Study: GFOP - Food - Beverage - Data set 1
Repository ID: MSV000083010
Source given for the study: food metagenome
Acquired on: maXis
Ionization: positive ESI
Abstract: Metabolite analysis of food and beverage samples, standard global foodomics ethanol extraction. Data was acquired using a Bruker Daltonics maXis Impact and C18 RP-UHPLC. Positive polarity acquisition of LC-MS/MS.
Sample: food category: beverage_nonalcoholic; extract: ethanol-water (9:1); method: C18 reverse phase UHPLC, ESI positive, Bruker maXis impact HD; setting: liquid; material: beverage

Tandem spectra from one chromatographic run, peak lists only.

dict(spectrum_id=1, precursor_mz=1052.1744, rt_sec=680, ions={133.0861: 14, 177.1115: 6, 245.2256: 3, 263.2369: 8, 265.2521: 3, 283.2615: 6, 307.2625: 54, 308.2653: 10, 309.2790: 100, 310.2817: 22, 311.2867: 3, 393.2090: 3, 525.2904: 3, 569.3143: 3, 613.3356: 3, 657.4553: 2, 745.5032: 2, 919.5770: 2, 1048.7166: 2, 1048.7654: 4, 1049.0616: 4, 1049.1973: 7, 1049.3867: 7, 1049.7076: 14, 1050.0645: 5, 1050.1921: 6, 1050.3887: 3, 1052.1744: 72})

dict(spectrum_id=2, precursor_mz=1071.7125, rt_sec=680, ions={89.0606: 4, 121.1037: 2, 133.0860: 12, 177.1123: 7, 245.2268: 3, 263.2362: 7, 265.2544: 3, 283.2635: 4, 307.2621: 44, 308.2669: 10, 309.2782: 100, 310.2821: 23, 311.2875: 6, 353.3035: 3, 437.2361: 3, 481.2587: 3, 525.2849: 3, 569.3127: 4, 613.3361: 2, 613.4252: 2, 1068.7441: 2, 1069.7681: 4, 1071.7103: 7})

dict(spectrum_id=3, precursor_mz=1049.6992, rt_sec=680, ions={89.0612: 5, 109.0999: 2, 133.0852: 16, 177.1121: 6, 245.2251: 3, 263.2380: 9, 265.2525: 3, 283.1736: 3, 283.2605: 5, 307.2626: 43, 308.2672: 9, 309.2782: 100, 310.2816: 24, 311.2844: 4, 353.3062: 3, 437.2340: 3, 481.2639: 3, 525.2897: 3, 569.3160: 3, 745.5103: 2, 919.5888: 2, 1040.6843: 2, 1046.6625: 3, 1047.6848: 2, 1047.7635: 3, 1048.1908: 2, 1049.7090: 11})

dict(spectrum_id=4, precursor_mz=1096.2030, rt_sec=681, ions={89.0600: 5, 133.0861: 15, 135.1146: 3, 177.1102: 6, 195.1224: 3, 239.1464: 3, 245.2255: 4, 263.2358: 8, 307.2631: 54, 308.2658: 12, 309.2785: 100, 310.2831: 20, 353.3055: 3, 393.2074: 3, 525.2864: 3, 569.3162: 3, 613.3355: 3, 701.4824: 3, 1016.6569: 4, 1092.2849: 3, 1093.0759: 3, 1093.2284: 6, 1093.4113: 4, 1093.7382: 10, 1094.0819: 5, 1094.2173: 5, 1094.4298: 3, 1096.2003: 68})

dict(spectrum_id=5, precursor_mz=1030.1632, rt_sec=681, ions={89.0604: 5, 109.1015: 2, 133.0850: 12, 177.1124: 6, 239.1496: 3, 245.2238: 3, 263.2350: 6, 265.2514: 3, 283.1754: 4, 283.2607: 6, 307.2623: 47, 308.2661: 10, 309.2782: 100, 310.2814: 23, 311.2870: 4, 393.2064: 2, 437.2343: 3, 481.2589: 3, 525.2867: 3, 569.3126: 3, 1027.1854: 6, 1027.6857: 6, 1028.1897: 3, 1028.3560: 2, 1030.1616: 82})

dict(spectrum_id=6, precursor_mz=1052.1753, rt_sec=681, ions={89.0603: 4, 133.0859: 11, 177.1114: 6, 245.2269: 3, 263.2368: 7, 265.2490: 3, 283.2627: 5, 307.2623: 39, 308.2665: 10, 309.2774: 100, 310.2817: 23, 311.2849: 4, 353.3045: 2, 437.2312: 3, 481.2600: 3, 525.2869: 3, 569.3130: 3, 613.3407: 3, 973.1226: 3, 1048.7672: 3, 1049.0544: 3, 1049.1936: 5, 1049.3788: 5, 1049.6991: 11, 1050.0514: 3, 1050.1984: 6, 1050.3896: 3, 1052.1752: 80})

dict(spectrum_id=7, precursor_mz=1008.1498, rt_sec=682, ions={89.0600: 5, 133.0855: 18, 177.1124: 7, 245.2279: 3, 263.2375: 7, 265.2531: 4, 283.1768: 3, 283.2616: 13, 307.2624: 50, 308.2661: 9, 309.2779: 100, 310.2823: 21, 311.2874: 4, 437.2339: 2, 525.2902: 3, 569.3093: 2, 613.3364: 2, 613.4269: 2, 657.4543: 3, 1004.7174: 2, 1005.0297: 5, 1005.1761: 5, 1005.3579: 9, 1005.6838: 11, 1006.0295: 7, 1006.1677: 4, 1006.3581: 4, 1008.1477: 81})

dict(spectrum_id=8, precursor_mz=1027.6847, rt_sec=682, ions={89.0608: 4, 133.0855: 12, 177.1114: 8, 245.2264: 3, 263.2358: 5, 265.2502: 3, 283.2628: 4, 307.2630: 36, 308.2674: 8, 309.2786: 100, 310.2808: 19, 311.2872: 3, 353.3069: 2, 525.2895: 3, 569.3121: 2, 1027.6842: 5})

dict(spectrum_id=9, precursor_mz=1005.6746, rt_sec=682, ions={89.0610: 4, 133.0850: 15, 177.1118: 6, 245.2246: 3, 263.2360: 5, 265.2532: 3, 283.1734: 2, 283.2621: 6, 307.2629: 41, 308.2657: 10, 309.2785: 100, 310.2825: 23, 311.2888: 4, 353.3062: 2, 393.2112: 2, 437.2338: 3, 481.2610: 2, 525.2852: 3, 569.3094: 2, 745.5083: 2, 1002.6276: 2, 1002.7175: 2, 1003.6653: 2, 1003.7325: 4, 1005.6841: 11})

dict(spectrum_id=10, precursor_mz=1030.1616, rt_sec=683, ions={89.0604: 5, 109.0999: 2, 133.0855: 11, 135.1161: 2, 177.1115: 6, 245.2254: 3, 263.2359: 6, 265.2526: 3, 283.2639: 4, 291.2688: 2, 307.2622: 38, 308.2657: 8, 309.2784: 100, 310.2827: 26, 311.2861: 3, 353.3040: 3, 393.2080: 3, 437.2365: 2, 481.2594: 4, 525.2880: 3, 569.3148: 3, 613.3396: 2, 613.4243: 2, 657.4572: 2, 1027.1764: 5, 1027.6786: 6, 1028.1827: 5, 1030.1628: 83})

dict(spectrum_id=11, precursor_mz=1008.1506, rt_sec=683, ions={89.0609: 4, 133.0852: 11, 177.1115: 5, 245.2273: 4, 263.2365: 6, 265.2530: 2, 283.2621: 6, 307.2621: 39, 308.2667: 9, 309.2783: 100, 310.2820: 22, 311.2854: 2, 353.3014: 3, 481.2610: 3, 525.2867: 4, 525.3782: 3, 569.3118: 2, 701.4810: 3, 745.5014: 2, 1005.0239: 5, 1005.1686: 6, 1005.3613: 8, 1005.6801: 15, 1006.0308: 5, 1006.1760: 5, 1006.3636: 5, 1008.1481: 99})

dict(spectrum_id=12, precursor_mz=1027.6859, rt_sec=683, ions={89.0606: 4, 133.0866: 10, 177.1132: 5, 245.2257: 2, 263.2364: 6, 265.2522: 3, 283.1721: 2, 283.2625: 2, 307.2629: 32, 308.2661: 7, 309.2784: 100, 310.2811: 22, 311.2836: 3, 353.3036: 2, 393.2099: 2, 437.2374: 2, 525.2852: 3, 569.3099: 2, 613.3445: 2, 1027.6826: 6})

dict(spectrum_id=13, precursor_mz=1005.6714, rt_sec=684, ions={89.0605: 4, 133.0855: 10, 177.1112: 5, 239.1515: 2, 263.2343: 5, 265.2544: 3, 283.2614: 3, 307.2625: 32, 308.2642: 6, 309.2783: 100, 310.2824: 27, 311.2841: 4, 353.3038: 3, 393.2117: 2, 481.2596: 3, 525.2855: 3, 569.4021: 2, 816.5004: 2, 1003.7294: 3, 1005.6721: 10})

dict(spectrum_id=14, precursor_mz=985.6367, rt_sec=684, ions={89.0604: 4, 133.0859: 9, 177.1115: 4, 245.2251: 4, 263.2359: 5, 265.2528: 3, 283.2638: 8, 307.2627: 44, 308.2652: 8, 309.2776: 100, 310.2814: 25, 311.2882: 3, 437.2309: 3, 481.2595: 3, 525.2892: 2, 701.4764: 3, 981.7041: 3, 982.2220: 3, 982.7182: 3, 983.1543: 5, 983.6545: 6, 985.6343: 80})

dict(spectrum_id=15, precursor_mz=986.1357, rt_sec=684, ions={89.0613: 5, 133.0858: 9, 177.1133: 3, 245.2247: 3, 263.2364: 4, 265.2527: 4, 283.2617: 7, 307.2632: 40, 308.2658: 10, 309.2781: 100, 310.2812: 21, 311.2892: 3, 335.2924: 2, 393.2089: 3, 437.2348: 2, 481.2610: 3, 569.3199: 2, 982.7327: 2, 983.1595: 4, 983.6582: 5, 984.1638: 4, 984.3457: 2, 986.1354: 92})

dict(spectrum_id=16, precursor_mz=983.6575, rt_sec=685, ions={89.0609: 3, 133.0864: 11, 177.1124: 4, 245.2251: 3, 263.2386: 3, 265.2505: 3, 283.2625: 4, 307.2626: 30, 308.2659: 7, 309.2783: 100, 310.2820: 25, 311.2840: 3, 437.2361: 3, 481.2577: 2, 525.2845: 3, 569.3156: 2, 613.4252: 2, 980.7020: 4, 981.2170: 6, 981.7163: 7, 983.6550: 5})

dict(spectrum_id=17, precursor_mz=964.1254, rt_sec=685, ions={89.0601: 4, 133.0849: 13, 177.1119: 4, 245.2257: 3, 263.2352: 5, 265.2514: 2, 283.2606: 7, 307.2634: 44, 308.2646: 12, 309.2778: 100, 310.2812: 23, 311.2822: 4, 437.2326: 3, 481.2597: 3, 525.2834: 2, 569.3112: 3, 952.6352: 2, 960.2108: 5, 960.7025: 4, 961.0046: 3, 961.1508: 4, 961.3315: 6, 961.6531: 10, 962.0057: 5, 962.1517: 4, 962.3525: 3, 964.1216: 96})

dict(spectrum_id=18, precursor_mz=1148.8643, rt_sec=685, ions={97.1023: 2, 133.0864: 5, 161.1324: 2, 179.1437: 3, 245.2261: 10, 263.2356: 18, 264.2400: 4, 281.2477: 6, 289.2501: 2, 307.2624: 100, 308.2657: 19, 309.2763: 6, 341.2311: 2, 351.2868: 3, 363.2419: 2, 701.4818: 2, 919.5942: 2, 1007.6509: 2, 1095.6970: 10, 1096.7023: 7})

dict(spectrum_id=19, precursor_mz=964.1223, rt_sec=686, ions={89.0608: 3, 95.0864: 2, 133.0865: 9, 149.1316: 2, 177.1110: 3, 245.2211: 2, 247.2415: 2, 263.2369: 4, 265.2502: 4, 283.2607: 6, 307.2621: 40, 308.2668: 8, 309.2778: 100, 310.2821: 21, 311.2875: 4, 349.1826: 2, 437.2345: 3, 525.2879: 3, 569.3086: 3, 960.2086: 4, 960.7087: 3, 961.0015: 3, 961.1423: 5, 961.3290: 4, 961.6548: 9, 962.0042: 4, 962.1510: 2, 964.1219: 97})

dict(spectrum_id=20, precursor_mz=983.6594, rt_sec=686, ions={89.0608: 4, 133.0867: 13, 177.1122: 5, 263.2383: 4, 265.2542: 4, 283.1778: 2, 283.2626: 2, 307.2628: 31, 308.2676: 8, 309.2783: 100, 310.2816: 24, 311.2858: 4, 353.3052: 2, 481.2620: 2, 525.2833: 5, 569.3177: 2, 980.7080: 7, 981.0198: 2, 981.2107: 6, 981.7199: 4, 983.6606: 5})

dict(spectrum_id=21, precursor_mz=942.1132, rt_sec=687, ions={89.0605: 2, 121.1019: 2, 133.0855: 14, 165.0911: 3, 177.1103: 4, 245.2244: 4, 263.2370: 6, 265.2516: 4, 283.1777: 2, 283.2615: 8, 291.2711: 2, 307.2626: 45, 308.2647: 10, 309.2785: 99, 310.2807: 21, 311.2839: 4, 437.2340: 3, 453.3748: 2, 569.3210: 2, 745.4211: 3, 937.6848: 3, 938.1885: 12, 938.6937: 8, 939.1412: 3, 939.1994: 3, 939.6241: 4, 940.1270: 3, 942.1106: 100})

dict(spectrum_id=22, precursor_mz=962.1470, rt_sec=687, ions={89.0602: 4, 111.1167: 2, 133.0862: 10, 177.1116: 4, 245.2269: 3, 247.2413: 2, 263.2382: 4, 265.2524: 6, 283.2623: 3, 307.2614: 35, 308.2664: 7, 309.2787: 100, 310.2812: 20, 311.2882: 3, 353.3051: 3, 393.2064: 2, 437.2354: 2, 481.2598: 2, 525.2902: 3, 569.3138: 2, 958.6982: 15, 959.2021: 20, 959.7007: 15, 960.1563: 3, 960.2094: 6, 962.1474: 4})

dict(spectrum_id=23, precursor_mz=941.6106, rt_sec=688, ions={89.0603: 5, 95.0857: 3, 109.1009: 3, 133.0859: 11, 165.0914: 3, 177.1123: 5, 263.2371: 4, 265.2538: 6, 283.2603: 4, 307.2630: 42, 308.2652: 6, 309.2780: 97, 310.2812: 21, 311.2861: 3, 353.3026: 3, 437.2368: 2, 481.2610: 2, 525.2857: 3, 657.4506: 3, 745.4155: 3, 937.1914: 3, 937.6906: 22, 938.1897: 16, 938.6915: 7, 939.1274: 3, 939.1861: 3, 939.6244: 6, 941.6085: 100})

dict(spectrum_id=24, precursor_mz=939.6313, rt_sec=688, ions={89.0605: 4, 133.0855: 9, 177.1126: 6, 245.2243: 3, 263.2366: 5, 265.2516: 5, 283.2626: 3, 307.2626: 38, 308.2646: 6, 309.2787: 100, 310.2808: 21, 311.2868: 2, 331.1699: 2, 481.2652: 3, 515.3190: 3, 525.2875: 3, 655.4409: 3, 655.9388: 3, 795.5580: 2, 796.0410: 2, 796.5519: 2, 936.3173: 4, 936.6866: 59, 936.9882: 7, 937.1863: 82, 937.3289: 4, 937.6891: 46, 939.6288: 5})

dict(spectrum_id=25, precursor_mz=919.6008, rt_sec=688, ions={89.0607: 4, 109.1008: 4, 133.0872: 8, 163.1481: 3, 177.1118: 5, 245.2252: 4, 263.2360: 10, 265.2505: 5, 283.2611: 7, 307.2620: 58, 308.2668: 14, 309.2786: 97, 310.2826: 23, 311.2804: 3, 437.2337: 3, 525.2883: 3, 569.3096: 3, 701.3954: 11, 745.4156: 6, 915.6760: 9, 916.1757: 9, 916.3102: 3, 916.6756: 4, 916.9741: 3, 917.1127: 5, 917.3068: 5, 917.6173: 5, 919.5955: 100})

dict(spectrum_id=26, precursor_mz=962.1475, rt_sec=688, ions={89.0611: 3, 133.0862: 11, 177.1107: 4, 195.1229: 2, 221.1388: 2, 245.2304: 2, 263.2375: 4, 265.2540: 3, 307.2629: 43, 308.2658: 8, 309.2779: 100, 310.2817: 23, 311.2841: 4, 353.3004: 3, 393.2067: 2, 481.2603: 4, 525.2914: 4, 569.3156: 2, 569.4039: 2, 613.3410: 2, 657.4539: 3, 958.6985: 15, 959.1998: 21, 959.6996: 13, 960.2090: 7, 962.1482: 2})

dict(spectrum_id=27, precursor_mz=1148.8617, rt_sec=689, ions={109.1022: 3, 125.1317: 2, 133.0854: 5, 175.1476: 2, 177.1112: 3, 245.2248: 7, 263.2368: 22, 264.2390: 5, 281.2459: 6, 289.2533: 3, 307.2626: 100, 308.2667: 24, 309.2751: 7, 325.2746: 2, 341.2305: 3, 351.2873: 3, 701.4804: 2, 701.9761: 3, 919.5918: 2, 1090.7556: 3, 1091.7476: 2, 1095.6995: 12, 1096.6996: 7, 1097.7040: 3})

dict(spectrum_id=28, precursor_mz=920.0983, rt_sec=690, ions={89.0595: 3, 109.1012: 2, 133.0858: 9, 166.0896: 3, 177.1106: 3, 245.2277: 6, 263.2367: 6, 265.2513: 4, 283.2618: 2, 307.2622: 47, 308.2654: 9, 309.2788: 76, 310.2834: 16, 311.2847: 2, 481.3448: 2, 525.2863: 2, 701.3906: 7, 702.3977: 4, 745.4198: 4, 746.4254: 2, 916.1850: 4, 916.6698: 4, 917.1244: 2, 917.3056: 3, 917.5797: 2, 917.6371: 4, 917.9815: 3, 920.0959: 100})

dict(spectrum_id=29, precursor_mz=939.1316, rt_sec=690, ions={89.0592: 2, 133.0858: 12, 177.1102: 5, 245.2254: 4, 263.2368: 5, 265.2518: 3, 307.2626: 46, 308.2653: 9, 309.2775: 100, 310.2812: 19, 311.2872: 3, 481.2599: 4, 525.2895: 3, 569.3171: 3, 585.4821: 4, 655.4365: 3, 655.9410: 3, 701.3932: 4, 702.3981: 3, 795.5556: 5, 796.0627: 3, 796.5630: 3, 936.3226: 5, 936.6832: 84, 936.9878: 11, 937.1868: 82, 937.3280: 6, 939.1329: 3})

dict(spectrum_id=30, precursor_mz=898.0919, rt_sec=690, ions={89.0607: 2, 95.0855: 3, 109.1012: 2, 119.0861: 2, 133.0859: 7, 144.0775: 2, 177.1095: 4, 245.2277: 4, 247.2444: 2, 263.2365: 5, 265.2522: 4, 283.2639: 5, 305.1578: 2, 307.2613: 36, 308.2629: 9, 309.2785: 80, 310.2813: 21, 311.2872: 2, 349.1826: 2, 481.2590: 5, 481.3501: 2, 657.3700: 3, 701.3909: 2, 701.4869: 2, 894.6572: 3, 895.0935: 3, 895.6103: 4, 898.0850: 100})

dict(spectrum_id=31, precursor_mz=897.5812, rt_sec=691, ions={89.0603: 2, 109.0995: 2, 133.0858: 8, 151.1487: 2, 177.1136: 2, 239.1509: 2, 245.2244: 3, 247.2426: 3, 263.2343: 6, 265.2496: 5, 283.2607: 3, 305.1505: 2, 307.2626: 33, 308.2699: 6, 309.2786: 70, 310.2823: 16, 311.2894: 3, 349.1838: 2, 481.2643: 3, 657.3620: 4, 701.3904: 2, 701.4791: 2, 886.5873: 2, 893.6375: 4, 894.1762: 2, 895.1171: 2, 895.6025: 2, 897.5802: 100})

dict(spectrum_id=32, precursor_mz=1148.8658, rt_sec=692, ions={97.1016: 3, 133.0873: 4, 177.1127: 2, 195.1221: 2, 239.1478: 3, 245.2265: 10, 263.2362: 22, 264.2408: 4, 281.2484: 5, 283.1731: 2, 289.2506: 2, 307.2626: 100, 308.2663: 21, 309.2736: 6, 341.2295: 4, 351.2893: 3, 363.2405: 2, 701.4814: 4, 701.9785: 3, 1090.7396: 2, 1095.7018: 12, 1096.6949: 5})

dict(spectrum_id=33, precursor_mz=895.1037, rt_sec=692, ions={89.0617: 3, 97.1030: 2, 109.1001: 3, 133.0856: 10, 177.1123: 4, 245.2276: 6, 263.2359: 6, 265.2505: 6, 283.2632: 3, 307.2622: 43, 308.2685: 11, 309.2783: 100, 310.2811: 20, 311.2894: 3, 393.2004: 2, 437.2357: 2, 481.2582: 2, 525.2910: 2, 657.3553: 3, 701.3959: 3, 862.5519: 2, 892.2990: 14, 892.6273: 22, 892.8690: 2, 892.9641: 17, 893.1334: 2, 893.3038: 12, 895.1091: 3})

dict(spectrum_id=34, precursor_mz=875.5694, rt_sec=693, ions={89.0605: 4, 121.1001: 3, 133.0853: 9, 149.1316: 3, 165.0905: 3, 177.1134: 4, 245.2244: 5, 263.2387: 5, 265.2533: 5, 307.2619: 61, 308.2638: 16, 309.2775: 78, 310.2797: 15, 311.2857: 2, 451.3530: 5, 525.2893: 3, 613.3416: 2, 743.4931: 5, 743.9883: 4, 745.4146: 3, 833.4729: 3, 871.6495: 2, 872.1562: 4, 872.6185: 2, 872.6613: 3, 872.9426: 3, 873.5845: 3, 875.5685: 100})

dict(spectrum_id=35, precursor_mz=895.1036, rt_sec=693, ions={89.0602: 4, 121.1017: 2, 123.1171: 3, 133.0862: 12, 177.1098: 4, 245.2249: 5, 261.1327: 3, 263.2365: 3, 265.2540: 9, 283.2675: 3, 307.2634: 56, 308.2656: 11, 309.2780: 100, 310.2820: 24, 311.2856: 6, 437.2349: 4, 481.2612: 3, 481.3525: 3, 569.3093: 3, 569.3975: 3, 657.3696: 4, 863.5627: 3, 892.2987: 19, 892.6307: 30, 892.9619: 17, 893.1584: 3, 893.2951: 21, 895.0993: 4})

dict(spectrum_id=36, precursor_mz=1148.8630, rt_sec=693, ions={95.0859: 2, 97.1032: 2, 111.1175: 3, 123.1180: 3, 133.0876: 6, 135.1173: 2, 165.1267: 2, 177.1113: 4, 179.1383: 2, 195.1232: 3, 239.1501: 2, 245.2254: 8, 246.2289: 2, 263.2366: 19, 264.2398: 4, 281.2473: 6, 307.2628: 100, 308.2663: 20, 309.2757: 7, 341.2323: 3, 351.2887: 3, 363.2413: 2, 701.4761: 3, 701.9848: 3, 1095.6991: 14, 1096.7084: 7, 1097.7050: 3})

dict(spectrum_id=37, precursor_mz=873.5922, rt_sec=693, ions={89.0603: 4, 123.1154: 4, 133.0847: 13, 151.1449: 3, 163.1477: 3, 166.0912: 3, 177.1138: 5, 188.1058: 3, 195.1196: 2, 263.2350: 7, 265.2486: 6, 307.2632: 76, 308.2657: 13, 309.2789: 100, 310.2845: 20, 311.2859: 3, 393.2131: 4, 481.2631: 5, 569.3168: 3, 743.4977: 6, 743.9985: 4, 744.4953: 4, 745.4235: 3, 765.5004: 3, 766.0134: 3, 833.4777: 3, 871.6409: 6, 873.6018: 3})

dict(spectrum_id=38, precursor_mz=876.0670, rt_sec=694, ions={89.0600: 4, 95.0852: 4, 133.0871: 11, 165.0899: 5, 166.0915: 3, 177.1117: 6, 188.1014: 3, 245.2181: 3, 263.2354: 9, 265.2523: 8, 307.2632: 75, 308.2668: 12, 309.2783: 86, 310.2803: 21, 311.2878: 4, 437.2385: 5, 451.3506: 4, 743.4897: 4, 743.9884: 5, 744.4970: 3, 789.4432: 3, 833.4768: 4, 853.5632: 4, 872.6567: 3, 873.2889: 3, 873.5416: 3, 873.6136: 4, 876.0697: 100})

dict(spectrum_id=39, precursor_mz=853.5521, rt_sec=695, ions={89.0594: 3, 109.1003: 4, 133.0813: 6, 149.1352: 3, 165.0922: 10, 177.1126: 4, 245.2235: 3, 263.2353: 5, 265.2500: 4, 266.2552: 2, 283.2597: 3, 307.2632: 36, 308.2665: 7, 309.2782: 80, 310.2814: 22, 311.2921: 2, 327.1999: 2, 393.2045: 4, 429.3740: 3, 441.3741: 2, 481.2668: 2, 585.4088: 2, 743.4924: 3, 849.6177: 3, 849.6533: 4, 851.5832: 4, 853.5563: 100})

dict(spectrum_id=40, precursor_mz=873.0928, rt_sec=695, ions={89.0584: 5, 123.1190: 3, 133.0856: 11, 137.1332: 4, 144.0779: 3, 151.1065: 4, 165.0932: 5, 166.0894: 5, 177.1128: 8, 195.1205: 3, 245.2265: 6, 263.2370: 13, 265.2531: 5, 266.2527: 4, 307.2630: 90, 308.2655: 21, 309.2782: 100, 310.2817: 23, 419.2168: 3, 437.2342: 3, 450.2441: 3, 481.2625: 7, 613.3349: 5, 625.3909: 3, 743.4866: 11, 743.9921: 8, 789.4534: 3, 833.4788: 4})

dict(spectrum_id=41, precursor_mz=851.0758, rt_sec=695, ions={89.0602: 5, 95.0853: 4, 133.0848: 12, 144.0743: 4, 166.0931: 4, 177.1116: 9, 195.1206: 5, 239.1481: 4, 247.2471: 5, 263.2409: 5, 265.2515: 6, 283.2628: 5, 307.2614: 52, 308.2668: 9, 309.2784: 100, 310.2813: 24, 311.2859: 5, 328.2318: 5, 331.1718: 4, 437.2333: 5, 481.3463: 5, 745.4880: 4, 848.2657: 22, 848.6040: 31, 848.8611: 4, 848.9387: 25, 849.0817: 4, 849.2663: 16})

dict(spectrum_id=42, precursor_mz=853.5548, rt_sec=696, ions={89.0607: 6, 97.1023: 3, 109.1014: 5, 121.1021: 3, 133.0857: 7, 135.1162: 5, 163.1504: 3, 165.0897: 15, 165.1295: 3, 245.2277: 3, 263.2399: 3, 265.2517: 5, 283.2574: 3, 307.2619: 65, 308.2680: 14, 309.2771: 65, 310.2787: 14, 311.2863: 3, 429.3706: 3, 437.2370: 3, 441.3676: 5, 701.4809: 3, 849.6021: 5, 850.1440: 3, 851.0734: 4, 851.5817: 5, 851.9232: 3, 853.5535: 100})

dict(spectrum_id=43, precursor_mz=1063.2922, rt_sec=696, ions={133.0847: 8, 137.1325: 4, 147.1163: 3, 161.1332: 3, 175.1470: 3, 177.1110: 4, 179.1433: 3, 179.1789: 3, 195.1220: 4, 239.1523: 3, 245.2264: 10, 246.2296: 3, 263.2366: 21, 264.2428: 5, 281.2456: 3, 307.2619: 100, 308.2661: 20, 309.2760: 8, 613.4323: 3, 613.9342: 3, 919.5896: 10, 920.5976: 5, 963.6141: 5, 1059.7261: 3, 1060.7764: 5, 1061.2693: 6, 1061.7717: 5, 1063.2908: 59})

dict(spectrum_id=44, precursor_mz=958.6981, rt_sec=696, ions={89.0606: 4, 109.1020: 3, 123.1123: 3, 133.0863: 8, 165.0894: 3, 175.1495: 3, 177.1116: 7, 245.2244: 9, 263.2374: 10, 264.2355: 3, 283.2619: 3, 289.2464: 3, 307.2626: 100, 308.2646: 21, 309.2760: 16, 310.2849: 4, 528.4436: 4, 745.4177: 9, 875.5601: 7, 876.0690: 4, 876.5746: 4, 955.3338: 5, 955.6634: 7, 955.9982: 8, 956.3322: 6, 956.6531: 4, 956.9826: 3, 958.6959: 30})

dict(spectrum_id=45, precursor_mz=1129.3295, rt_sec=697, ions={89.0610: 3, 109.1002: 3, 133.0850: 7, 135.1156: 3, 137.1325: 2, 149.1337: 3, 151.0969: 3, 177.1113: 6, 195.1231: 4, 199.1353: 3, 245.2256: 12, 246.2285: 3, 263.2361: 14, 264.2435: 5, 283.2608: 3, 307.2624: 100, 308.2663: 19, 309.2777: 11, 310.2813: 3, 325.2735: 3, 963.6340: 3, 1007.6495: 6, 1008.6556: 4, 1126.7809: 3, 1127.1133: 2, 1127.2959: 5, 1127.7909: 6, 1129.3306: 50})

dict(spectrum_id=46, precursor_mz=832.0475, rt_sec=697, ions={89.0580: 4, 109.1017: 5, 133.0860: 14, 134.0841: 7, 163.1500: 6, 245.2285: 5, 263.2395: 4, 265.2511: 5, 307.2624: 63, 308.2661: 18, 309.2776: 72, 310.2812: 18, 402.4102: 5, 525.2919: 5, 828.2656: 4, 828.6281: 5, 828.9346: 5, 829.1414: 5, 829.5410: 7, 832.0463: 100})

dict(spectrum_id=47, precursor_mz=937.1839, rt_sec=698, ions={133.0861: 8, 166.0919: 3, 177.1113: 3, 188.1036: 3, 245.2262: 7, 263.2359: 16, 264.2394: 3, 283.2633: 4, 307.2625: 76, 308.2657: 18, 309.2777: 9, 310.2840: 4, 504.3265: 4, 504.8308: 3, 515.3209: 5, 585.4844: 5, 655.4353: 6, 655.9351: 3, 701.3909: 18, 702.3942: 7, 745.4219: 15, 746.4106: 3, 795.5533: 6, 796.0627: 6, 796.5546: 3, 853.5542: 4, 854.0583: 5, 937.1881: 100})

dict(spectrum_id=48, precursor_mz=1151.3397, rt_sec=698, ions={97.1013: 2, 123.1185: 2, 133.0860: 5, 165.1258: 2, 165.1637: 2, 177.1120: 3, 179.1443: 3, 199.1336: 2, 245.2250: 13, 246.2277: 4, 263.2357: 18, 264.2410: 6, 281.2475: 7, 307.2625: 100, 308.2663: 26, 309.2726: 6, 341.2281: 4, 351.2886: 2, 385.2561: 2, 701.4875: 3, 701.9807: 3, 831.5424: 3, 875.5689: 3, 1001.7193: 2, 1095.6963: 18, 1096.7070: 9, 1097.7052: 3, 1151.3439: 88})

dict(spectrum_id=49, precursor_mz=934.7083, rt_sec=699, ions={89.0608: 5, 133.0876: 15, 177.1120: 6, 179.1445: 3, 245.2266: 8, 263.2384: 19, 307.2626: 100, 308.2658: 21, 309.2765: 7, 504.3282: 9, 515.3224: 8, 585.4844: 4, 655.4338: 5, 655.9381: 4, 701.3920: 27, 702.3963: 9, 745.4179: 16, 746.4179: 4, 795.5571: 5, 796.0627: 5, 796.5599: 4, 853.5515: 5, 854.0593: 5, 931.3120: 5, 931.6516: 7, 931.9822: 8, 932.3165: 8, 932.6489: 6})

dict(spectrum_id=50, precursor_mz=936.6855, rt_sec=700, ions={95.0859: 3, 123.1171: 3, 133.0855: 8, 144.0767: 3, 161.1298: 3, 177.1141: 3, 188.1030: 3, 245.2262: 7, 263.2368: 20, 283.2614: 4, 307.2633: 89, 308.2651: 18, 309.2784: 11, 504.3280: 3, 515.3187: 5, 515.8178: 3, 655.4385: 5, 655.9399: 4, 656.4389: 4, 701.3926: 23, 702.3961: 8, 745.4142: 15, 746.4223: 4, 795.5590: 3, 796.0631: 4, 853.5549: 4, 854.0525: 5, 936.6858: 100})

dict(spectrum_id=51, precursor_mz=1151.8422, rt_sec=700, ions={123.1169: 3, 133.0856: 8, 175.1481: 3, 195.1223: 3, 239.1464: 2, 245.2254: 15, 263.2352: 20, 264.2387: 5, 281.2480: 6, 307.2623: 100, 308.2658: 25, 309.2740: 8, 319.2173: 2, 341.2315: 4, 351.2897: 3, 363.2406: 4, 561.4888: 3, 701.4885: 3, 701.9833: 3, 875.5696: 3, 919.5932: 3, 963.6241: 3, 1095.6981: 16, 1096.7031: 8, 1097.7079: 5, 1149.8300: 3, 1150.3279: 3, 1151.8452: 57})
